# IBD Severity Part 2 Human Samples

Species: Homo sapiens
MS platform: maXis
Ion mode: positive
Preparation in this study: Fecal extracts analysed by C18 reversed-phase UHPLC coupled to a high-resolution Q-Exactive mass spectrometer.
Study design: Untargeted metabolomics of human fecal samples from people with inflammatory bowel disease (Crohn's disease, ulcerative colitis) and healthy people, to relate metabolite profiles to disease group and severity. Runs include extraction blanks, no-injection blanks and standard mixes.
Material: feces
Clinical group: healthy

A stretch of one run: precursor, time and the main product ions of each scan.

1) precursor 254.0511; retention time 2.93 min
productMz = { 81.0695, 119.0827, 121.0090, 122.0149, 125.0021, 149.0049, 166.0297, 176.0157, 177.0247, 178.0287, 190.0332, 191.0350, 194.0259, 236.0381 };
relInt = { 6.4, 8.2, 8.0, 11.6, 5.5, 25.6, 9.2, 40.2, 100.0, 15.9, 19.5, 7.5, 17.4, 11.5 };

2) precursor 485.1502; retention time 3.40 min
productMz = { 110.0581, 120.0753, 122.0335, 137.0593, 138.0632, 139.0433, 169.0562, 194.0768, 203.0694, 218.1413, 260.1313, 264.0729, 287.0848, 392.8934 };
relInt = { 4.6, 4.6, 5.6, 100.0, 15.7, 4.6, 4.9, 4.8, 11.4, 4.8, 4.9, 4.7, 8.6, 7.3 };

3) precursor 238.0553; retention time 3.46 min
productMz = { 77.0398, 117.0564, 128.0505, 134.0167, 149.0356, 160.0229, 161.0258, 176.0186, 178.0323, 179.0395, 180.0460, 192.0496, 193.0563, 238.0530 };
relInt = { 7.5, 5.2, 7.7, 5.8, 5.8, 19.6, 21.5, 8.8, 29.6, 100.0, 6.4, 6.0, 5.8, 19.9 };

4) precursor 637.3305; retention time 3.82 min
productMz = { 343.1634, 344.1728, 345.1423, 345.1779, 469.2541, 470.1769, 470.2607, 478.5104, 512.2353, 513.2487, 514.2524, 637.3258 };
relInt = { 23.0, 100.0, 2.9, 14.1, 20.3, 3.2, 7.2, 3.2, 11.9, 4.2, 3.6, 38.0 };

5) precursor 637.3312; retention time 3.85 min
productMz = { 180.0983, 343.1660, 344.1726, 345.1770, 346.1617, 359.1512, 387.1710, 469.2451, 470.2528, 510.2167, 511.2218, 512.2358, 635.2943, 637.3301 };
relInt = { 6.7, 46.5, 100.0, 18.1, 5.4, 5.7, 6.2, 16.6, 13.1, 10.2, 12.2, 15.8, 5.4, 38.3 };

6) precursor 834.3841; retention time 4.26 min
productMz = { 168.1002, 180.1018, 181.1053, 305.1817, 530.1938, 531.2038, 532.2120, 611.1432, 706.7903 };
relInt = { 9.0, 100.0, 18.6, 14.6, 29.3, 10.9, 7.2, 5.1, 5.2 };

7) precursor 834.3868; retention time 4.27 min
productMz = { 180.1014, 181.1033, 305.1890, 306.1828, 381.1419, 395.4730, 530.1978, 531.2047, 532.1965, 553.0762, 660.9816 };
relInt = { 100.0, 15.6, 18.6, 5.7, 3.1, 2.4, 41.6, 12.8, 4.4, 2.6, 2.9 };

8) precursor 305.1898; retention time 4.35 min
productMz = { 83.0851, 84.9604, 105.0714, 108.0825, 109.0883, 110.0955, 119.0870, 121.0863, 122.0955, 123.0984, 126.0893, 136.1109, 165.0916, 182.1180 };
relInt = { 9.5, 5.1, 3.7, 7.3, 4.3, 4.9, 6.9, 3.8, 100.0, 7.8, 10.1, 6.6, 10.0, 54.4 };

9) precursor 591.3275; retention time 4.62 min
productMz = { 262.1057, 299.1375, 300.1398, 303.1669, 345.1796, 414.8417, 450.2242, 464.2154, 465.2128, 466.2330, 467.2330, 468.2422, 470.2581, 542.0646 };
relInt = { 4.6, 44.9, 6.2, 4.4, 5.4, 4.8, 4.2, 12.3, 7.2, 100.0, 37.6, 6.5, 13.8, 4.1 };

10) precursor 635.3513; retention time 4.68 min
productMz = { 148.0715, 180.0988, 201.0407, 202.0819, 327.1719, 331.1629, 332.1675, 347.1628, 384.1139, 418.2027 };
relInt = { 7.8, 14.0, 6.6, 21.4, 16.1, 100.0, 22.2, 11.2, 5.7, 6.3 };

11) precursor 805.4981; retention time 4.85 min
productMz = { 148.1112, 180.1011, 181.1055, 209.1276, 293.1881, 305.1851, 306.1902, 388.2280, 501.3078, 502.3120, 503.3169, 513.3089, 514.3082, 515.3285 };
relInt = { 10.9, 45.3, 9.1, 26.3, 6.8, 54.0, 7.8, 10.8, 30.7, 6.3, 4.4, 100.0, 28.8, 8.6 };

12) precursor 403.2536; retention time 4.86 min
productMz = { 133.0897, 148.1136, 154.0818, 168.1016, 169.1076, 180.1015, 181.1051, 209.1285, 293.1840, 338.9171, 343.2034, 388.2189, 389.2258, 395.1053 };
relInt = { 6.0, 16.9, 5.0, 50.1, 11.2, 100.0, 6.0, 5.1, 8.4, 4.8, 8.2, 39.2, 11.4, 4.7 };

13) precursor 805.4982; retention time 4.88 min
productMz = { 148.1109, 180.1007, 192.0994, 209.1283, 305.1857, 306.1901, 388.2234, 501.3038, 502.3214, 513.3052, 514.3141, 597.3536, 622.0359, 645.0129 };
relInt = { 16.3, 51.0, 7.9, 24.5, 44.1, 14.0, 9.1, 21.5, 5.9, 100.0, 23.5, 6.6, 6.3, 9.8 };

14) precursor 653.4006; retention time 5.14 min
productMz = { 58.9607, 168.1003, 236.1269, 237.1308, 249.0200, 301.1879, 361.2133, 362.2177, 453.2903, 518.8599, 604.9189 };
relInt = { 5.0, 6.2, 100.0, 12.5, 4.5, 5.3, 22.5, 9.1, 4.5, 4.5, 5.2 };

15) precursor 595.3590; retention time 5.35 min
productMz = { 135.1197, 180.0997, 181.1048, 303.1697, 305.1835, 471.2620, 573.2781 };
relInt = { 4.4, 100.0, 10.7, 48.4, 6.2, 6.9, 4.8 };

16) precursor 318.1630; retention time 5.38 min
productMz = { 98.9913, 121.0875, 136.1102, 180.1017, 181.1067, 206.0480, 207.0473, 210.9904, 222.0439, 224.0587, 225.0673, 242.0679 };
relInt = { 3.7, 4.7, 4.4, 100.0, 3.7, 32.0, 3.9, 3.4, 4.1, 23.9, 4.4, 17.4 };

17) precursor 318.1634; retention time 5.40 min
productMz = { 83.0871, 120.0802, 121.0904, 126.0924, 136.1082, 137.0594, 138.0916, 180.1010, 181.1055, 188.0336, 206.0478, 224.0584, 225.0655, 242.0700 };
relInt = { 5.0, 4.0, 2.6, 4.7, 2.5, 4.6, 9.4, 100.0, 12.6, 2.9, 20.2, 39.6, 2.4, 32.4 };

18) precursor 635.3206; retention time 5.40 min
productMz = { 180.1030, 181.1230, 331.1333, 349.1453, 350.1509, 367.1551, 368.1555, 379.1530, 385.1442, 456.2154, 457.2160, 510.2267, 511.2304, 635.3124 };
relInt = { 6.4, 5.5, 30.7, 62.8, 15.1, 100.0, 16.9, 6.8, 17.2, 42.8, 9.1, 73.9, 20.1, 17.0 };

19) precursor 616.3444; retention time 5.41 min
productMz = { 180.1021, 181.1146, 202.0815, 313.1457, 315.1670, 316.1697, 327.1686, 328.1697, 329.1706, 361.1512, 367.1562, 510.2323 };
relInt = { 11.9, 1.8, 11.7, 2.7, 100.0, 13.7, 36.6, 5.4, 1.8, 2.0, 2.2, 2.2 };

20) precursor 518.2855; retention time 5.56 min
productMz = { 262.2506, 265.9551, 288.1277, 395.2260, 396.2293, 413.2386, 414.2391, 431.2484, 432.2516, 433.2520, 449.2583, 450.2609, 467.2755 };
relInt = { 4.5, 4.2, 5.5, 28.4, 10.2, 65.7, 17.3, 100.0, 33.2, 9.2, 43.9, 10.3, 7.9 };

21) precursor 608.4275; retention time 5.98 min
productMz = { 339.2670, 357.2791, 358.2816, 359.2875, 403.2650, 403.7698, 412.2723, 412.7747, 421.2781, 431.2483, 449.2544, 467.2708, 599.4125, 599.9175 };
relInt = { 6.3, 100.0, 26.2, 3.8, 5.1, 3.0, 9.1, 6.3, 6.8, 4.8, 7.9, 4.9, 5.7, 4.6 };

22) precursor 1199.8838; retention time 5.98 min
productMz = { 415.2818, 416.2855, 417.2890, 433.2926, 434.2942, 608.4215, 608.9231, 807.5745, 808.5792, 809.5819, 810.5888 };
relInt = { 64.2, 18.3, 2.3, 12.3, 3.6, 2.6, 2.2, 100.0, 53.3, 12.9, 2.1 };

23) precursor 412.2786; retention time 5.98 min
productMz = { 135.1177, 149.1304, 161.1303, 195.1389, 201.1638, 215.1783, 221.1516, 247.1688, 275.2008, 321.2603, 357.2775, 358.2816, 359.2859, 395.2249 };
relInt = { 4.1, 4.4, 5.5, 4.3, 4.1, 9.2, 7.7, 4.9, 4.0, 4.3, 100.0, 32.1, 4.5, 7.3 };

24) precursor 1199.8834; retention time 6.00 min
productMz = { 413.2654, 414.2655, 415.2836, 416.2867, 417.2884, 433.2925, 434.2979, 807.4618, 807.5734, 808.4639, 808.5863, 809.5889, 810.5776, 1176.1906 };
relInt = { 18.1, 5.0, 86.2, 18.3, 6.4, 17.6, 4.9, 3.2, 100.0, 2.3, 46.4, 19.0, 2.4, 2.5 };

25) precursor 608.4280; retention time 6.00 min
productMz = { 339.2698, 357.2805, 358.2804, 375.2839, 403.2692, 411.2643, 412.2744, 412.7751, 421.2753, 421.7867, 431.2519, 449.2568, 467.2643, 599.4160 };
relInt = { 6.8, 100.0, 22.5, 5.8, 6.5, 8.9, 14.2, 5.3, 5.2, 4.7, 6.1, 12.1, 5.9, 6.5 };

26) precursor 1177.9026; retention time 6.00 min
productMz = { 357.2807, 358.2844, 359.2868, 373.2758, 375.2907, 376.2961, 393.2981, 767.5892, 768.5826, 785.5911, 786.5084, 786.5972, 787.5930 };
relInt = { 100.0, 24.6, 6.7, 5.5, 36.7, 14.6, 6.9, 10.5, 7.6, 92.8, 4.4, 45.9, 6.5 };

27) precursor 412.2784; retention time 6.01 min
productMz = { 163.1496, 201.1639, 207.1367, 215.1763, 221.1511, 247.1666, 261.1847, 263.2019, 321.2581, 355.2639, 357.2805, 358.2819, 395.2248, 396.2218 };
relInt = { 6.9, 9.1, 7.0, 10.7, 5.4, 13.1, 6.3, 5.1, 6.0, 5.6, 100.0, 19.1, 6.6, 5.5 };

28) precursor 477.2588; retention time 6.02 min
productMz = { 395.2225, 413.2360, 414.2403, 415.2809, 417.2546, 422.2430, 431.2451, 432.2529, 437.2621, 447.2475, 449.2557, 450.2562, 467.2675, 468.2714 };
relInt = { 26.3, 31.9, 14.2, 24.2, 8.7, 10.8, 100.0, 28.1, 11.1, 10.1, 58.9, 15.6, 35.9, 9.6 };

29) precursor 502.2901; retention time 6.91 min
productMz = { 397.2418, 398.2413, 415.2520, 416.2569, 417.2616, 433.2617, 434.2655, 435.2657, 436.2685, 451.2721, 452.2764, 453.2778, 469.2820, 470.2856 };
relInt = { 23.8, 7.1, 51.8, 10.2, 2.7, 75.7, 23.3, 3.6, 1.9, 100.0, 29.0, 4.8, 2.7, 3.7 };

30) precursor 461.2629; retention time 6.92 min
productMz = { 135.1176, 397.2416, 398.2462, 415.2519, 416.2543, 433.2633, 434.2628, 451.2728, 452.2758, 453.2792, 455.2687, 459.3338 };
relInt = { 7.1, 42.7, 8.3, 51.3, 18.5, 100.0, 40.2, 96.5, 31.3, 8.7, 6.6, 5.3 };

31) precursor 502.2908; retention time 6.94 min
productMz = { 397.2425, 398.2463, 415.2514, 416.2538, 417.2583, 433.2615, 434.2642, 435.2693, 451.2734, 452.2762, 453.2784, 455.2634, 469.2851, 479.2673 };
relInt = { 31.8, 10.1, 65.4, 16.0, 1.6, 73.4, 26.1, 5.0, 100.0, 30.3, 6.1, 2.0, 3.0, 1.8 };

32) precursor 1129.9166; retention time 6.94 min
productMz = { 226.9531, 249.1846, 341.2812, 342.3038, 359.2957, 360.2995, 361.3017, 362.2959, 699.5704, 735.5810, 736.5954, 753.5992, 754.6241 };
relInt = { 2.7, 2.9, 8.2, 3.5, 100.0, 23.7, 4.8, 3.6, 4.6, 10.1, 3.3, 5.6, 4.4 };

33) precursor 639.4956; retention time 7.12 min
productMz = { 321.2106, 322.2123, 339.2201, 340.2241, 341.2257, 345.2397, 357.2314, 358.2354, 359.2378, 375.2419, 376.2446, 639.4873 };
relInt = { 12.4, 1.9, 65.4, 13.0, 2.0, 1.1, 100.0, 23.0, 2.5, 50.8, 10.9, 29.1 };

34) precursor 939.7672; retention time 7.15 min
productMz = { 339.2202, 345.2375, 357.2313, 375.2412, 639.4874, 640.4912, 641.4930, 642.4938, 643.4823 };
relInt = { 1.8, 10.9, 4.2, 2.1, 100.0, 39.8, 9.0, 1.6, 1.4 };

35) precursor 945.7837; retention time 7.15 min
productMz = { 345.2375, 346.2410, 347.2437, 639.4872, 640.4914, 641.4938, 642.4946, 643.4819, 644.4831, 645.5018, 646.5066 };
relInt = { 100.0, 20.6, 2.4, 3.6, 11.2, 14.2, 3.7, 5.8, 2.2, 4.4, 1.4 };

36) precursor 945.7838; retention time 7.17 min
productMz = { 345.2375, 346.2416, 347.2435, 357.2309, 358.2339, 375.2416, 639.4858, 640.4906, 641.4933, 642.4977, 643.4807, 644.4822, 645.5020, 646.5084 };
relInt = { 100.0, 19.3, 2.2, 1.4, 1.0, 1.4, 5.0, 15.1, 18.3, 4.3, 5.5, 3.1, 4.6, 1.8 };

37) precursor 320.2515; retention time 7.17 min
productMz = { 83.0850, 95.0850, 97.0628, 111.0824, 111.1144, 135.1159, 137.1316, 149.1300, 165.1643, 178.1648, 191.1823, 247.2431, 265.2549, 283.2646 };
relInt = { 100.0, 64.4, 48.5, 42.1, 43.1, 42.1, 48.0, 57.4, 30.7, 32.2, 69.3, 34.6, 36.1, 31.7 };

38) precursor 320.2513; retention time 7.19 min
productMz = { 97.0989, 107.0866, 109.0995, 111.0808, 111.1143, 135.1179, 139.1171, 223.2526, 247.2399, 297.1700 };
relInt = { 54.2, 49.0, 47.4, 35.4, 41.1, 100.0, 33.9, 33.3, 38.0, 30.7 };

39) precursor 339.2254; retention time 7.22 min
productMz = { 121.1000, 165.0053, 321.2104, 322.2175, 332.8740, 339.2208 };
relInt = { 3.6, 3.1, 59.5, 8.1, 3.5, 100.0 };

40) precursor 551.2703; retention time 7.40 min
productMz = { 177.0835, 366.8744, 407.2339, 437.2184, 451.3015, 490.2883, 494.2307, 495.2726, 496.2809, 508.2498, 523.2687, 524.2809, 525.2686, 551.2646 };
relInt = { 4.5, 5.3, 5.1, 4.6, 5.6, 5.2, 5.2, 9.1, 5.6, 5.1, 30.5, 21.1, 5.1, 100.0 };

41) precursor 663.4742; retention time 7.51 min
productMz = { 356.2047, 663.4662 };
relInt = { 5.1, 100.0 };

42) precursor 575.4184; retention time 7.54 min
productMz = { 81.0695, 168.9384, 236.9258, 535.2700, 575.4142 };
relInt = { 5.4, 6.0, 5.6, 13.5, 100.0 };

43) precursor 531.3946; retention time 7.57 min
productMz = { 362.1606, 529.2968 };
relInt = { 95.7, 100.0 };

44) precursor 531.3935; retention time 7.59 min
productMz = { 197.0838, 259.1660, 335.2136, 531.3878 };
relInt = { 6.4, 4.1, 4.3, 100.0 };

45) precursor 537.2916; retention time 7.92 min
productMz = { 422.2339, 435.2559, 436.2678, 437.2706, 438.2737, 466.3020, 497.2809, 508.2421, 509.2434, 509.2921, 510.2986, 511.3010, 522.2635, 537.2866 };
relInt = { 4.9, 4.0, 5.1, 16.1, 4.9, 3.9, 7.1, 7.4, 5.9, 67.2, 11.0, 7.0, 18.5, 100.0 };

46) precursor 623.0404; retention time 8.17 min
productMz = { 289.9414, 331.9590, 351.9609, 373.9688, 393.9675, 413.9749, 415.9681, 455.9817, 475.9953, 477.9865, 540.0049, 541.0071, 558.0194, 623.0324 };
relInt = { 8.2, 9.6, 12.6, 6.7, 12.9, 15.0, 12.7, 12.1, 11.8, 45.2, 95.0, 8.8, 31.2, 100.0 };

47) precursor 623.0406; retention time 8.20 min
productMz = { 168.0031, 289.9464, 331.9555, 351.9580, 393.9684, 395.9678, 413.9758, 415.9702, 455.9899, 475.9922, 477.9895, 540.0063, 541.0025, 558.0131 };
relInt = { 4.0, 4.3, 9.3, 4.5, 18.0, 4.1, 12.7, 10.4, 18.0, 15.6, 31.6, 100.0, 9.7, 22.2 };

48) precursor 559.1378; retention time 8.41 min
productMz = { 73.0461, 197.0761, 287.0104, 300.0909, 301.2126, 559.1314 };
relInt = { 2.9, 2.2, 2.8, 2.2, 2.1, 100.0 };

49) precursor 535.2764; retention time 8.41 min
productMz = { 73.0468, 223.0631, 225.0456, 281.0484, 285.0112, 299.0627, 355.0700, 356.0735, 435.2596, 448.2115, 506.2317, 507.2766, 508.2770, 535.2708 };
relInt = { 8.2, 12.0, 5.4, 5.1, 13.2, 8.5, 24.0, 9.2, 6.3, 7.1, 6.1, 13.3, 7.2, 100.0 };

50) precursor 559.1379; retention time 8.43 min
productMz = { 80.9477, 216.9213, 224.0677, 225.0554, 227.0339, 283.0430, 287.0060, 301.0651, 523.1370, 540.4734, 557.2586, 559.1312 };
relInt = { 1.5, 1.4, 2.3, 1.5, 1.3, 1.3, 1.7, 1.8, 1.6, 1.5, 1.5, 100.0 };

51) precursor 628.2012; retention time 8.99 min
productMz = { 123.0410, 223.0636, 225.0446, 281.0504, 282.0481, 285.0128, 299.0630, 300.0626, 355.0692, 356.0689, 357.0704, 359.0279, 371.1000, 372.1054 };
relInt = { 11.5, 35.2, 19.9, 21.4, 10.2, 33.4, 36.4, 15.4, 100.0, 45.2, 22.5, 26.9, 23.6, 9.3 };

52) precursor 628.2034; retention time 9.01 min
productMz = { 223.0631, 225.0410, 266.9979, 281.0492, 285.0101, 287.0063, 297.0790, 299.0609, 355.0700, 356.0680, 357.0647, 359.0295, 360.0375, 371.0983 };
relInt = { 48.8, 28.5, 23.0, 18.3, 24.4, 12.7, 8.7, 43.4, 100.0, 39.0, 20.0, 18.5, 11.1, 17.9 };

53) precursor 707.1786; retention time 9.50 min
productMz = { 224.0639, 225.0576, 281.0479, 287.0045, 355.0664, 356.0731, 357.0696, 358.0692, 359.0320, 359.0594, 361.0307, 431.0981, 705.5098, 707.1692 };
relInt = { 1.0, 1.0, 1.6, 1.2, 3.0, 2.8, 3.0, 1.5, 1.2, 1.1, 1.2, 1.6, 1.0, 100.0 };

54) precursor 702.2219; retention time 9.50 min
productMz = { 223.0633, 225.0577, 281.0526, 299.0624, 355.0721, 356.0707, 357.0697, 359.0304, 360.0252, 361.0239, 371.0989, 372.1006, 373.1000, 429.0870 };
relInt = { 28.3, 11.3, 18.1, 20.7, 100.0, 27.6, 14.6, 18.8, 12.4, 12.4, 13.1, 14.2, 10.8, 15.7 };

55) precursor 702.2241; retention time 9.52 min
productMz = { 207.0380, 223.0642, 281.0491, 297.0837, 298.0782, 299.0630, 355.0692, 356.0719, 359.0302, 371.0953, 372.0997, 429.0881, 430.0910, 431.0865 };
relInt = { 11.1, 28.1, 17.2, 16.8, 13.0, 22.9, 100.0, 26.5, 28.1, 18.5, 13.0, 20.9, 16.0, 14.1 };

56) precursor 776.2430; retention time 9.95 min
productMz = { 149.0437, 223.0639, 224.0681, 281.0502, 285.0118, 297.0790, 299.0583, 355.0684, 356.0697, 357.0722, 359.0243, 371.0993, 372.1037, 429.0869 };
relInt = { 26.0, 95.4, 24.5, 25.7, 32.1, 29.4, 61.8, 100.0, 66.4, 27.9, 47.3, 78.2, 41.2, 72.1 };

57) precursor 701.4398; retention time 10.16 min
productMz = { 179.0662, 181.0833, 285.0142, 293.1377, 293.2061, 342.7715, 351.1725, 355.0726, 359.0341, 395.1990, 701.4317 };
relInt = { 8.0, 9.8, 8.4, 5.2, 5.6, 6.5, 7.0, 6.9, 6.8, 5.4, 100.0 };

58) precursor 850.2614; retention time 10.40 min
productMz = { 223.0628, 281.0508, 297.0823, 299.0607, 355.0697, 356.0713, 357.0681, 359.0270, 371.1009, 372.0988, 373.0962, 429.0871, 430.0929, 445.1191 };
relInt = { 21.2, 14.5, 23.3, 25.4, 100.0, 38.2, 24.3, 16.8, 73.2, 25.8, 12.8, 23.1, 17.3, 28.5 };

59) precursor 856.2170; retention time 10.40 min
productMz = { 223.0605, 297.0785, 299.0620, 300.0641, 355.0692, 356.0695, 357.0667, 358.0724, 371.1030, 372.1015, 373.0973, 431.0835, 447.1155, 856.2051 };
relInt = { 11.7, 10.0, 11.2, 9.9, 31.2, 23.2, 29.5, 15.0, 22.3, 16.3, 22.3, 20.5, 10.6, 100.0 };

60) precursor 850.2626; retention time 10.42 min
productMz = { 223.0642, 281.0503, 297.0838, 299.0626, 355.0706, 356.0702, 357.0675, 359.0298, 371.1012, 372.1017, 373.0940, 429.0882, 430.0881, 445.1183 };
relInt = { 23.3, 11.6, 16.3, 24.6, 100.0, 40.7, 12.7, 18.2, 51.7, 18.2, 9.6, 24.8, 12.2, 16.6 };

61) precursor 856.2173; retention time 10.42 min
productMz = { 223.0657, 355.0667, 356.0705, 357.0676, 358.0685, 371.1005, 372.1004, 373.0987, 374.1049, 429.0902, 430.0898, 431.0910, 446.1223, 856.2073 };
relInt = { 16.4, 40.1, 39.3, 40.4, 20.6, 32.0, 29.9, 26.4, 12.5, 11.6, 18.5, 17.2, 11.6, 100.0 };

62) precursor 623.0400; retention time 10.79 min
productMz = { 181.0834, 193.0809, 216.9239, 333.9471, 337.1597, 393.9682, 413.9760, 475.9869, 476.9951, 477.9871, 540.0061, 541.0070, 558.0159, 623.0317 };
relInt = { 11.0, 10.3, 8.8, 9.2, 8.3, 14.8, 13.4, 8.4, 11.0, 38.3, 100.0, 16.6, 25.5, 98.2 };

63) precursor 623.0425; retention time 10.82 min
productMz = { 123.0388, 237.1098, 279.1234, 323.1457, 335.1805, 393.9697, 413.9732, 416.9589, 455.9936, 477.9882, 540.0046, 541.0161, 558.0155, 559.0189 };
relInt = { 10.4, 11.9, 9.2, 9.7, 14.7, 15.8, 13.7, 9.2, 29.8, 36.6, 100.0, 22.7, 51.4, 16.0 };

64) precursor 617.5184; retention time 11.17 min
productMz = { 80.9476, 82.9476, 90.9776, 107.9678, 181.0845, 192.0357, 217.0747, 321.2387, 331.1481, 477.9801, 540.0068, 614.5578, 615.4899, 615.5602 };
relInt = { 19.5, 13.8, 16.6, 19.9, 17.2, 13.6, 14.2, 100.0, 20.2, 15.7, 35.4, 28.7, 18.5, 19.5 };

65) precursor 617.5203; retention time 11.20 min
productMz = { 80.9472, 158.9640, 209.0797, 223.0940, 311.1450, 321.2397, 322.2435, 323.2583, 413.9736, 539.9911, 540.0236, 558.0137, 615.5797, 617.5133 };
relInt = { 4.0, 5.3, 5.1, 3.6, 4.2, 58.1, 9.8, 9.7, 3.8, 6.1, 6.4, 6.2, 5.1, 100.0 };

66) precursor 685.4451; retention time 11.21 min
productMz = { 685.4360 };
relInt = { 100.0 };

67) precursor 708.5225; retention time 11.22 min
productMz = { 209.0775, 216.9209, 437.1925, 495.2677, 496.2685, 551.3277, 552.3352, 553.3463, 607.3885, 608.3936, 609.3934, 663.4557, 664.4595, 665.4591 };
relInt = { 4.3, 4.1, 5.4, 34.6, 5.3, 67.3, 29.0, 5.9, 100.0, 38.0, 8.1, 57.5, 33.2, 11.5 };

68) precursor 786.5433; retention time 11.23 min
productMz = { 122.0949, 123.0992, 124.0872, 125.0883, 184.0362, 226.9572, 495.2663, 551.3171, 552.3344, 607.3876, 608.3968, 663.4616, 664.4587, 665.4471 };
relInt = { 28.9, 5.2, 100.0, 6.9, 4.9, 6.3, 12.3, 16.1, 5.9, 20.6, 8.9, 31.3, 12.1, 6.3 };

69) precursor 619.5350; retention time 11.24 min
productMz = { 321.2400, 322.2446, 323.2561, 324.2653, 325.2628, 344.2356, 393.9795, 413.9741, 475.9878, 477.9912, 540.0079, 558.0211, 617.5168, 619.5275 };
relInt = { 6.5, 3.8, 26.7, 3.7, 1.9, 2.1, 1.9, 2.5, 3.8, 6.3, 9.7, 2.7, 23.5, 100.0 };

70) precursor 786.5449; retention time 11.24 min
productMz = { 80.9488, 122.0958, 123.0956, 124.0862, 125.0926, 226.9547, 495.2601, 551.3285, 552.3309, 607.3906, 608.3992, 663.4568, 664.4600, 783.1874 };
relInt = { 6.3, 47.2, 10.4, 100.0, 10.0, 6.9, 7.5, 14.2, 6.4, 42.7, 17.4, 34.5, 26.7, 6.3 };

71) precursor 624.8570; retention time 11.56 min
productMz = { 123.0457, 158.9650, 198.9550, 216.9259, 218.9200, 226.9523, 295.1502, 352.9001, 485.1909, 486.9688, 560.9727, 622.0295, 623.0294, 623.2906 };
relInt = { 2.7, 4.5, 2.1, 2.3, 3.2, 14.1, 3.6, 2.3, 2.5, 2.4, 2.3, 100.0, 20.2, 2.6 };

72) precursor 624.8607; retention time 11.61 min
productMz = { 187.0436, 216.9229, 218.9163, 226.9531, 323.1476, 352.8992, 355.0498, 357.1541, 477.9887, 519.2529, 525.3248, 588.9899, 622.0278, 623.0288 };
relInt = { 2.2, 6.3, 3.0, 10.5, 3.0, 3.7, 2.1, 2.1, 2.7, 2.0, 2.3, 2.9, 100.0, 14.5 };

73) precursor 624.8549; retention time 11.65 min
productMz = { 216.9234, 226.9544, 284.9561, 284.9927, 295.1110, 351.1749, 367.1597, 381.1828, 437.2040, 465.0157, 622.0296, 622.6313, 623.0311, 623.3352 };
relInt = { 5.2, 13.8, 3.8, 2.6, 2.3, 2.3, 3.3, 2.0, 2.1, 2.2, 100.0, 2.0, 13.0, 4.0 };

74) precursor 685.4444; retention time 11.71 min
productMz = { 216.9250, 226.9486, 279.1215, 291.0890, 355.0767, 381.1938, 683.3634, 685.4350 };
relInt = { 3.0, 8.8, 3.1, 2.8, 2.8, 3.1, 3.6, 100.0 };

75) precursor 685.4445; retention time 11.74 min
productMz = { 90.9761, 107.9647, 123.0417, 158.9633, 177.0905, 226.9503, 295.0958, 307.1583, 350.9968, 366.1588, 685.4355 };
relInt = { 2.8, 3.3, 2.8, 2.4, 3.7, 12.1, 2.8, 2.6, 2.5, 2.8, 100.0 };

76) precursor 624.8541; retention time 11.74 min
productMz = { 92.9843, 158.9640, 211.0981, 216.9195, 226.9518, 235.1321, 284.9543, 289.1767, 352.9045, 420.8853, 492.9848, 621.8717, 622.0290, 623.0339 };
relInt = { 1.8, 2.1, 1.7, 2.4, 10.5, 2.3, 2.3, 2.0, 2.4, 1.8, 2.6, 2.0, 100.0, 22.3 };

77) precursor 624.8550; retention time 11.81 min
productMz = { 64.9762, 200.9526, 216.9225, 226.9512, 277.1426, 301.0388, 371.0993, 395.2100, 420.8798, 454.9735, 559.1224, 622.0279, 623.0344, 623.3246 };
relInt = { 3.6, 3.3, 4.3, 12.4, 2.7, 3.5, 3.0, 3.1, 3.8, 2.7, 2.7, 100.0, 16.5, 4.1 };

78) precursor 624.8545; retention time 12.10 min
productMz = { 90.9758, 158.9661, 200.9506, 216.9222, 218.9181, 226.9503, 393.9712, 413.9800, 420.8805, 477.9934, 540.0082, 558.0137, 622.0291, 623.0312 };
relInt = { 4.8, 5.5, 3.3, 10.4, 5.9, 15.6, 2.5, 2.7, 2.1, 2.3, 9.4, 3.1, 100.0, 12.3 };

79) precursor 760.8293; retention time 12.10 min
productMz = { 101.0903, 123.0792, 158.9638, 200.9568, 216.9230, 218.9214, 226.9516, 352.8986, 354.8972, 362.9259, 420.8854, 421.8890, 422.8786, 556.8620 };
relInt = { 8.5, 4.5, 11.0, 5.2, 26.9, 11.3, 100.0, 22.9, 13.3, 17.4, 20.1, 4.9, 6.3, 6.2 };

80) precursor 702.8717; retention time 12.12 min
productMz = { 90.9767, 158.9642, 226.9514, 227.9546, 294.9389, 362.9272, 363.9332, 430.9115, 431.9151, 566.8935 };
relInt = { 3.4, 14.1, 100.0, 2.1, 4.5, 23.1, 1.7, 9.4, 1.2, 1.1 };

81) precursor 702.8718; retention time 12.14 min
productMz = { 90.9753, 158.9634, 216.9183, 226.9513, 227.9541, 228.9530, 294.9375, 362.9254, 363.9297, 430.9196, 498.8983 };
relInt = { 4.0, 16.0, 1.0, 100.0, 4.1, 1.0, 6.1, 21.0, 1.7, 5.4, 1.0 };

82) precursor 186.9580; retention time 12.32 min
productMz = { 55.9335, 57.9343, 59.9315, 71.9282, 72.9373, 75.9448, 84.9594, 102.9677, 114.9182, 116.9718, 118.9398, 118.9652, 126.9670, 128.9611 };
relInt = { 14.5, 28.5, 14.3, 12.4, 51.4, 10.2, 100.0, 10.2, 12.4, 37.6, 17.0, 26.0, 11.3, 20.5 };
